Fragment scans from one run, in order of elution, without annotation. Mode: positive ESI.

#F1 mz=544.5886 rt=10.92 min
strong (>30%): 377.2905
medium (5-30%): 175.0804 378.3293 393.3307 411.3092
weak (<5%): 171.1432 173.1202 189.2040 195.1628 199.1371 267.1286 269.1553 283.2181 291.3163 375.3306 379.1941 394.2658 402.8748 510.2617

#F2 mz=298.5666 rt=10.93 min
strong (>30%): 279.2022
medium (5-30%): 169.0532 171.1469 183.0843 184.0217 185.8970 186.8656 191.2012 193.0222 199.0530 220.9595 222.9587 241.0530 242.9974 243.1658 245.2094 248.9909 252.1248 253.1154 261.1861 263.1772 270.3308 270.9283 281.2253 292.7093 296.1523 296.8655
weak (<5%): 107.1457 269.3348 280.0518

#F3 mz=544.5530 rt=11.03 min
strong (>30%): 377.2949
medium (5-30%): 175.1528 267.2127 269.1551 378.3191 379.2867 393.2950 394.2846 411.2900 412.3354 433.2060 526.2976 529.1881
weak (<5%): 159.1298 171.0735 173.0240 176.1328 187.0743 195.1415 199.1339 209.1215 215.1967 229.1172 233.2776 241.1548 243.2338 251.1626 270.0902 365.2805 375.2753 376.3322 376.8922 484.2669 510.1540 525.3226

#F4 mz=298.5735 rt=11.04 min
strong (>30%): 197.0687 241.2809 252.0533 263.2003 268.2430 270.2819 279.1379 281.1497
medium (5-30%): 103.1159 129.0531 152.0218 179.0529 189.0523 193.1155 209.1468 211.0217 246.2407 262.0531 265.2402 272.7407 274.7397 278.1326 279.8990 280.2992

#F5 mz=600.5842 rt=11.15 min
strong (>30%): 583.3441
medium (5-30%): 177.1362 257.1575 415.2609 584.3639
weak (<5%): 221.0451 257.9192 265.1748 300.9337 309.2046 327.2099 416.2321 495.3660 539.0651 539.3536 582.3289

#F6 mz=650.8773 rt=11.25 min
strong (>30%): 332.1136 334.1440 352.1494 632.3048
medium (5-30%): 282.0548 289.0468 291.0346 330.0482 333.0657 335.1280 336.1088 349.1520 350.0952 351.1589 372.7972 375.0598 376.2047 376.6637 405.2779 407.3109 407.8360 494.3175 496.2029 552.2535 553.2764 565.2023 566.2648 591.4155 592.2548 612.3884 614.3117 615.3571 631.2990 631.8526 633.3278 634.3822

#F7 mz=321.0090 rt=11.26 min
strong (>30%): 151.1080
medium (5-30%): 133.0705 256.9332 257.1812 303.2357
weak (<5%): 111.0218 150.0551 152.0616 165.0220 173.0219 184.8656 203.0526 247.0859 275.0946 301.1898 302.2496

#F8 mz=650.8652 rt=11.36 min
strong (>30%): 350.1775 380.3793 405.2519 462.2269 522.1798 574.3420 575.3695 577.2397 578.2177 590.2532 632.2631 632.4539 633.0315 633.2983 640.3347 640.8196
medium (5-30%): 262.1096 295.1161 332.1041 352.1084 379.0692 406.2824 477.2684 577.4045 586.9938 589.1835 591.0831 592.3602 602.9020 605.2206 615.1091 621.1963 631.1138 631.4984 634.4579 635.3041

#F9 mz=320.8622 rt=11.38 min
strong (>30%): 151.0873 301.2668
medium (5-30%): 109.1079 119.1119 123.0943 125.1101 133.0833 135.1225 136.9999 149.1495 161.2081 163.1482 165.1329 175.1003 177.1070 181.0546 187.0845 189.1620 197.0875 203.1391 205.1322 207.1474 219.1258 221.1816 235.1787 243.1090 249.1898 283.3002 302.3103 303.0734
weak (<5%): 105.0992 191.0051 245.0877 271.3344 277.3353 298.3345

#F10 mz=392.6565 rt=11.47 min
strong (>30%): 120.1149 145.1053 157.1117 172.1158 174.1473 215.1281 267.1499 268.1711 321.0648 364.3843 377.2967
medium (5-30%): 131.0791 133.1001 147.1320 149.0503 155.1983 159.1077 160.1765 161.1674 167.0828 173.1574 175.1436 187.1905 201.1724 227.1555 238.1916 252.1795 263.1154 265.1824 266.1790 270.1783 308.2227 350.1993 363.2181 373.2748 374.2086

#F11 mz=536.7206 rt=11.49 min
strong (>30%): 527.7910 528.2332
medium (5-30%): 428.7089 436.7337 437.2542 476.3783
weak (<5%): 177.0781 221.0664 314.6939 315.3197 320.6990 365.2114 428.2627 429.2617 483.8146 518.3405 519.0027 520.2742 526.7770 528.7457

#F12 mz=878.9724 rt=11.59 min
strong (>30%): 861.5260 862.4726
medium (5-30%): 271.2059 315.1513 358.3122 397.1367 485.1201 679.3499 817.2972 860.8923
weak (<5%): 265.0459 267.0902 309.0547 309.9426 311.1635 352.9207 353.2927 396.4601 440.9639 441.1927 448.2674 465.2278 503.0844 529.3197 553.4192 604.5460 641.3122 680.2972 773.2959 774.2692 799.0988 816.3547 818.4316 830.7407 833.2825 860.4547

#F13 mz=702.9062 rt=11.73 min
strong (>30%): 685.3881
medium (5-30%): 309.1482 315.1861 459.2286 503.2480 597.4288 641.4214 684.9139 686.4093
weak (<5%): 220.0638 221.1450 265.1240 270.9767 271.2658 308.8890 333.1162 371.1234 415.1906 465.1954 502.8675 509.2870 553.2722 622.9595 640.8834

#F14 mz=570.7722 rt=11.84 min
strong (>30%): 553.3495
medium (5-30%): 271.3112 315.1602 371.1640 554.3252
weak (<5%): 177.0880 221.1351 270.8626 283.1465 372.1909 509.2016 509.3948 555.0593 555.2762

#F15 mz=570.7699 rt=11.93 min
strong (>30%): 553.3474
medium (5-30%): 271.2403 315.2568 371.1883 372.2020 465.2971 554.0069 554.3378
weak (<5%): 177.1011 221.0575 265.0706 422.2597 509.3416 552.4286 555.3230

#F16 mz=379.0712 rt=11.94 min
strong (>30%): 133.1003 145.1353 185.1720 195.1103 199.0788 253.1654 271.1893 295.1921 309.2047
medium (5-30%): 131.1154 143.1107 147.1750 157.1133 159.1670 161.1641 163.1357 171.1080 173.1439 177.1479 187.2272 197.0946 213.1383 225.1227 227.1936 239.2273 241.2242 254.1510 255.2249 267.1772 281.2087 283.2040 285.2369 296.1423 297.2112 310.1775 323.2515

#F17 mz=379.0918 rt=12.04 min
strong (>30%): 253.1594 295.2017 309.2469
medium (5-30%): 129.1377 131.1509 135.1484 143.1092 145.1101 157.1157 159.1274 161.0949 163.1235 171.0859 173.1486 177.1535 185.1290 187.1533 195.1546 199.1367 201.0857 211.1861 215.1756 225.1203 239.2296 241.1688 254.1733 255.1622 267.1896 269.2303 271.2063 281.2184 283.1895 285.2602 296.1889 310.2244 323.2718

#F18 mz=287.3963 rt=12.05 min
strong (>30%): 161.1164 175.1170 203.1470 269.1830
medium (5-30%): 121.1414 123.1453 135.1462 147.1129 149.1128 159.1575 163.1396 173.1617 176.0859 185.1472 189.1422 199.1559 213.1662 217.1449 227.1446 229.1908 231.1653 259.2416 270.1824
weak (<5%): 109.1478 133.1497 137.1684 151.1840 157.1067 165.1526 171.2019 187.1708 201.1919 204.1485 215.1426 241.1936 243.1558

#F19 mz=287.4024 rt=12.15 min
strong (>30%): 175.1260 269.2212
medium (5-30%): 123.1082 135.1085 147.1583 149.0796 161.1187 163.1168 173.1097 176.1526 185.0723 187.1434 189.1073 199.1296 203.1234 213.1755 217.1372 231.1785 270.2219
weak (<5%): 121.1465 137.1627 145.0812 151.1466 159.1546 165.1310 177.1535 204.1043 218.0807 227.1818 228.1105 229.1676 241.2463 243.2481 245.1516 259.2038 260.1374

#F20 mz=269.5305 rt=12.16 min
strong (>30%): 133.0526 145.0303 147.1568 159.0621 173.1099 175.1734 185.1666 199.1485 213.1745 227.1575
medium (5-30%): 107.0921 109.0697 121.1064 122.0726 131.1243 135.0726 137.0447 143.0465 150.1468 156.9332 157.1783 158.1725 161.1094 162.2094 171.0856 187.1483 189.1326 197.1467 200.1066 201.0533 210.9592 221.8967 226.1509 228.0531 241.1407 251.1278

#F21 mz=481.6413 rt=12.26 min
strong (>30%): 355.1978
medium (5-30%): 356.2462 465.3228
weak (<5%): 283.1241 357.1958

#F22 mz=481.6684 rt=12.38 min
strong (>30%): 355.2073
medium (5-30%): 356.1532 423.2632 465.3227
weak (<5%): 283.1641 357.1866 407.1866 466.4191

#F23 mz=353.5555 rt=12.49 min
strong (>30%): 334.0950 336.4107
medium (5-30%): 199.9907 249.9597 278.1778 301.3347 312.2719 315.8031 316.1910
weak (<5%): 114.9959 131.1059 167.0820 175.0221 184.0208 185.0200 210.9904 211.9592 228.2090 297.3337 314.1465 317.0847 331.7715 332.1208

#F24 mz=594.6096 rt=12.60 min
strong (>30%): 480.7380 585.8101 586.2725
medium (5-30%): 221.0836 265.1252 343.2321 449.3936 472.0200 472.2760 472.7808 481.2596 577.3965
weak (<5%): 177.1883 192.1470 199.1243 239.1046 243.1012 252.1602 267.1019 299.0553 299.2780 309.2085 327.2200 356.3974 356.7251 386.4424 405.3621 450.2677 466.2381 482.0603 542.2875 547.3120 563.2097 563.9048 576.4270

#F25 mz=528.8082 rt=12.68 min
strong (>30%): 519.8481 520.3010
medium (5-30%): 221.0785 406.1729 406.7812 414.7705 415.2270 520.7602
weak (<5%): 265.1763 299.2036 415.7068

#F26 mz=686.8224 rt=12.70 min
strong (>30%): 669.4010
medium (5-30%): 309.0812 343.1683 459.2236 581.2670 625.3230 668.5730 670.3462
weak (<5%): 221.1158 265.1354 267.2237 281.2408 283.0761 285.0327 298.7271 298.9900 299.1563 299.7011 344.2123 371.1929 372.1913 449.2561 460.3394 469.0394 538.3369 624.8576 632.0032 640.5017 650.5556 668.3071 668.7580 670.5760 671.3651

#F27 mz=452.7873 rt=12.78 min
strong (>30%): 312.3623
medium (5-30%): 313.3503 435.3019
weak (<5%): 184.2329 311.3754 340.2010

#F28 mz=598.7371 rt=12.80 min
strong (>30%): 581.3737
medium (5-30%): 299.1834 371.1721 582.3610
weak (<5%): 177.0880 221.1880 267.1917 283.2049 309.1730 343.2047 372.2412 537.3058 580.5762 581.9448 583.3773

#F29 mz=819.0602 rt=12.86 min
strong (>30%): 801.4836 802.4835
medium (5-30%): 343.2919 353.0728 591.3091
weak (<5%): 265.1175 267.1038 298.9350 299.2914 309.0919 310.1680 342.7296 344.1610 371.1968 397.1344 441.1805 449.3782 485.1953 493.2749 503.2224 537.3272 592.3342 625.3040 669.4318 713.2712 713.5380 757.1198 757.5990 758.2730

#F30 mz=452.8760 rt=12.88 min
strong (>30%): 312.3884
medium (5-30%): 313.3820 406.3185 435.2743 436.3391
weak (<5%): 239.0499 258.1408 311.3325 434.5079 434.7626

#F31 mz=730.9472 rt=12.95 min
strong (>30%): 713.4069
medium (5-30%): 299.1023 343.2029 503.2154 714.3087 714.4951
weak (<5%): 221.0800 265.1159 298.2670 309.2074 310.0534 342.8870 344.1947 371.1441 415.2180 416.1613 459.1076 485.2645 493.3897 504.2484 537.2107 625.4138 669.2389 712.1924 712.7433 714.0349 715.4227

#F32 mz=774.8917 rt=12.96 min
strong (>30%): 757.4269
medium (5-30%): 265.0825 343.3225 353.1395 437.8671 503.2497 547.1838 669.4561 726.8042 758.4358
weak (<5%): 221.1665 239.0872 283.0549 299.0375 309.0733 327.1457 342.9909 355.2925 387.2098 397.2107 398.1473 459.3366 517.3143 537.2719 546.2115 547.3533 548.2158 601.2412 625.3127 701.3347 713.4955 714.5429 715.4289 735.2408 756.4595 758.1235

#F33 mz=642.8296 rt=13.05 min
strong (>30%): 625.3704
medium (5-30%): 299.3444 415.2368 626.3514
weak (<5%): 221.0883 265.0991 283.1622 309.1525 327.2209 343.1830 343.3561 353.2036 387.2370 405.4290 416.2466 493.4019 537.3290 538.3491 581.4567 624.4970 627.3740

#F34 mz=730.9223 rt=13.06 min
strong (>30%): 713.4416
medium (5-30%): 265.0956 309.1060 311.2202 343.1101 353.1771 503.2610 714.3109
weak (<5%): 211.0930 221.1009 222.1474 298.9523 299.3215 327.3370 351.1689 604.5869 625.4717 659.3969 669.3952 711.8503 712.4704 712.9152 714.5484 723.0539

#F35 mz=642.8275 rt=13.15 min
strong (>30%): 625.3873
medium (5-30%): 299.1323 343.2024 415.2324 537.3853 626.3515
weak (<5%): 264.9918 309.2008 327.2484 371.1125 416.2262 493.3018 581.2590 624.3603 624.6425

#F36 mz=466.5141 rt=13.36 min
strong (>30%): 449.3336
medium (5-30%): 203.1493 227.1677 429.3263 447.3302 450.3055
weak (<5%): 191.1788 204.2361 221.1753 239.1714 430.3070 448.3702

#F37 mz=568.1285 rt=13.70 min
strong (>30%): 551.3436
medium (5-30%): 313.2576 327.1770 552.3428
weak (<5%): 226.1362 357.2784 511.3268

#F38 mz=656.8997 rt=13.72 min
strong (>30%): 639.4054 640.3174
medium (5-30%): 307.2125 371.2697 375.2921 376.1946 380.3186 383.0794 383.2789 384.2143 399.3320 415.1514 419.3340 459.2843 485.0185 595.3860 596.5010 599.4387 637.2983 637.7740 638.4078 638.7238 639.0276 641.3268
weak (<5%): 309.1550 313.2303 354.1415 361.2717 397.2237 403.4283 468.4464 551.3881 578.2678 589.4515 592.4738 620.4062

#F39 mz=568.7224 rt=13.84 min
strong (>30%): 371.2206 551.4175 552.3588 553.3392
medium (5-30%): 177.0866 271.2324 283.2825 296.9673 299.1438 309.1603 313.2026 327.2019 329.0841 349.1306 435.3652 493.2436 509.2980 511.3712 523.1870 523.4875 524.3119 533.2982 549.3226 550.2640 550.6163 558.4061
weak (<5%): 221.0541 328.1346 337.1513 338.0817 377.2757 414.3031 450.3039 499.2007 549.4845 553.0345

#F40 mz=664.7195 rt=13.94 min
strong (>30%): 380.3271 607.3392
medium (5-30%): 381.3453 382.2834 496.2956 551.2335 552.2704 608.3230
weak (<5%): 283.2532 495.2586 543.3435 553.2493 609.3879 647.3268

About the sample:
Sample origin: Fungi
MS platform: amaZon X
Preparation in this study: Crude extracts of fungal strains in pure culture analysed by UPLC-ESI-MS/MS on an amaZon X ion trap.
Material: crude extract of pure fungal culture
Method: UPLC-ESI-MS/MS, amaZon X
Setting: root endosphere isolate
Project: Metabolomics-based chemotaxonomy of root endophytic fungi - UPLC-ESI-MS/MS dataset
